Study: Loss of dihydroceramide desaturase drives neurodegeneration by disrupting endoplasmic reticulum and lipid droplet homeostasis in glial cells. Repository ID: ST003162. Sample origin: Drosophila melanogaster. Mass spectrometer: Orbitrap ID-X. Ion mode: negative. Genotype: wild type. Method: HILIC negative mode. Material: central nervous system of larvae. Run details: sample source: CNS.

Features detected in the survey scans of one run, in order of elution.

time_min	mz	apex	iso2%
0.22	154.947	5.6e3	-
0.22	125.036	4.4e3	-
0.22	93.000	4.4e3	-
0.22	112.004	4.1e3	-
0.22	171.139	4.1e3	-
0.22	109.041	3.7e3	-
0.22	148.051	3.7e3	-
0.22	156.041	3.5e3	-
0.22	132.057	3.5e3	-
0.22	130.051	3.5e3	-
0.22	161.045	2.0e3	-
0.22	149.036	2.0e3	-
0.22	108.045	1.8e3	-
0.25	76.970	1.4e4	-
0.25	116.934	1.0e4	-
0.25	112.984	7.6e3	-
0.25	88.040	7.5e3	-
0.25	159.031	4.5e3	-
0.25	93.019	4.3e3	-
0.25	101.061	4.1e3	-
0.25	234.924	4.0e3	-
0.25	109.942	3.9e3	-
0.25	137.035	3.8e3	-
0.25	110.025	3.6e3	-
0.25	108.020	3.6e3	-
0.25	91.040	2.8e3	-
0.25	195.906	2.7e3	-
0.25	150.056	1.8e3	-
0.28	113.035	1.7e4	-
0.28	100.040	3.3e3	-
0.28	102.020	3.1e3	-
0.28	115.040	3.0e3	-
0.28	99.045	2.9e3	-
0.31	174.954	6.9e3	-
0.31	172.958	5.5e3	-
0.31	141.030	4.7e3	-
0.31	133.040	4.7e3	-
0.31	105.046	3.4e3	-
0.31	111.937	2.6e3	-
0.31	81.046	2.3e3	-
0.31	98.967	2.1e3	-
0.31	103.004	1.8e3	-
0.34	129.056	5.4e3	-
0.34	74.024	5.3e3	-
0.34	164.072	3.4e3	-
0.34	147.030	2.9e3	-
0.34	115.051	2.1e3	-
0.34	123.020	1.9e3	-
0.37	194.906	1.7e4	-
0.37	130.931	1.7e4	-
0.37	91.029	8.7e3	-
0.37	97.040	7.3e3	-
0.37	114.056	6.4e3	-
0.37	109.041	5.7e3	-
0.37	170.997	5.3e3	-
0.37	148.051	4.7e3	-
0.37	132.020	4.5e3	-
0.37	155.046	4.5e3	-
0.37	139.051	4.0e3	-
0.37	111.056	3.7e3	-
0.37	181.052	3.5e3	-
0.37	171.102	3.1e3	-
0.37	336.327	2.9e3	-
0.37	114.934	2.3e3	-
0.37	127.040	2.2e3	-
0.37	108.045	2.2e3	-
0.37	164.046	2.2e3	-
0.37	134.036	2.1e3	-
0.37	135.020	2.1e3	-
0.37	147.056	2.0e3	-
0.37	151.051	1.8e3	-
0.37	104.035	1.8e3	-
0.37	134.045	1.7e3	-
0.40	137.940	2.2e4	-
0.40	93.008	2.1e4	-
0.40	135.943	1.1e4	-
0.40	117.929	4.6e3	-
0.40	102.056	4.6e3	-
0.40	143.108	4.5e3	-
0.40	115.076	3.7e3	-
0.40	162.031	3.5e3	-
0.40	108.020	3.4e3	-
0.40	129.092	2.6e3	-
0.40	135.056	2.2e3	-
0.40	119.035	2.2e3	-
0.40	113.061	1.9e3	-
0.40	156.056	1.9e3	-
0.40	143.036	1.8e3	-
0.44	126.903	8.3e3	-
0.44	85.004	3.5e3	-
0.44	94.030	2.4e3	-
0.44	150.056	2.4e3	-
0.44	117.046	2.0e3	-
0.44	134.061	1.9e3	-
0.47	76.970	1.7e4	-
0.47	157.052	1.3e4	-
0.47	120.057	6.4e3	-
0.47	159.031	5.6e3	-
0.47	142.051	5.1e3	-
0.47	110.025	5.0e3	-
0.47	127.051	3.9e3	-
0.47	139.938	3.6e3	-
0.47	154.087	3.2e3	-
0.47	158.036	3.1e3	-
0.47	173.045	3.1e3	-
0.47	143.071	3.0e3	-
0.47	131.035	2.5e3	-
0.47	275.935	2.5e3	-
0.47	86.025	2.5e3	-
0.47	94.005	2.2e3	-
0.47	146.966	2.2e3	-
0.47	133.052	2.1e3	-
0.47	232.925	2.0e3	-
0.47	113.024	1.9e3	-
0.47	104.025	1.8e3	-
0.47	150.067	1.8e3	-
0.47	201.077	1.8e3	-
0.47	185.118	1.8e3	-
0.47	120.020	1.7e3	-
0.50	82.030	1.1e4	-
0.50	154.947	9.0e3	-
0.50	276.932	8.4e3	-
0.50	116.072	8.2e3	-
0.50	336.899	5.5e3	-
0.50	148.040	4.6e3	-
0.50	118.041	4.1e3	-
0.50	130.051	3.6e3	-
0.50	115.040	3.3e3	-
0.50	144.056	3.3e3	-
0.50	110.940	2.7e3	-
0.50	151.051	2.4e3	-
0.50	298.914	2.3e3	-
0.50	127.040	2.3e3	-
0.50	132.030	2.3e3	-
0.50	74.991	2.3e3	-
0.50	125.900	2.2e3	-
0.50	339.927	2.2e3	-
0.50	197.958	2.2e3	-
0.50	82.029	2.1e3	-
0.50	110.036	2.1e3	-
0.50	82.041	2.0e3	-
0.50	138.019	1.9e3	-
0.50	146.926	1.8e3	-
0.53	153.030	2.2e3	-
0.53	440.874	2.0e3	-
0.56	75.009	4.2e3	-
0.59	139.938	4.2e3	-
0.59	155.046	3.9e3	-
0.59	136.948	2.3e3	-
0.59	118.030	2.2e3	-
0.62	258.921	6.9e3	-
0.62	235.954	6.8e3	-
0.62	137.939	6.1e3	-
0.62	137.035	5.2e3	-
0.62	94.013	3.7e3	-
0.62	139.051	3.4e3	-
0.62	272.883	3.4e3	-
0.62	110.036	2.5e3	-
0.62	257.925	2.3e3	-
0.62	158.047	2.3e3	-
0.62	127.015	2.0e3	-
0.62	136.077	1.9e3	-
0.62	87.003	1.8e3	-
0.65	172.958	8.5e3	-
0.65	141.030	4.7e3	-
0.65	124.040	3.6e3	-
0.65	115.076	3.4e3	-
0.65	115.051	2.6e3	-
0.65	253.087	2.6e3	-
0.65	135.056	2.4e3	-
0.65	127.040	2.2e3	-
0.65	84.020	2.1e3	-
0.68	198.954	6.9e3	-
0.68	148.051	3.8e3	-
0.68	111.056	3.7e3	-
0.68	147.030	3.4e3	-
0.68	129.092	3.3e3	-
0.68	104.025	2.7e3	-
0.68	273.076	2.6e3	-
0.68	74.991	2.3e3	-
0.68	87.008	1.9e3	-
0.72	90.010	1.7e4	-
0.72	112.984	1.1e4	-
0.72	80.965	1.1e4	-
0.72	99.019	8.1e3	-
0.72	170.997	6.9e3	-
0.72	92.022	5.0e3	-
0.72	102.056	4.4e3	-
0.72	139.938	4.2e3	-
0.72	181.052	3.9e3	-
0.72	80.964	2.1e3	-
0.72	170.036	1.9e3	-
0.75	116.035	8.4e3	-
0.75	118.041	5.3e3	-
0.75	112.004	5.0e3	-
0.75	259.119	2.9e3	-
0.78	709.463	1.9e4	-
0.78	325.166	1.3e4	-
0.78	132.929	1.0e4	-
0.78	111.020	7.5e3	-
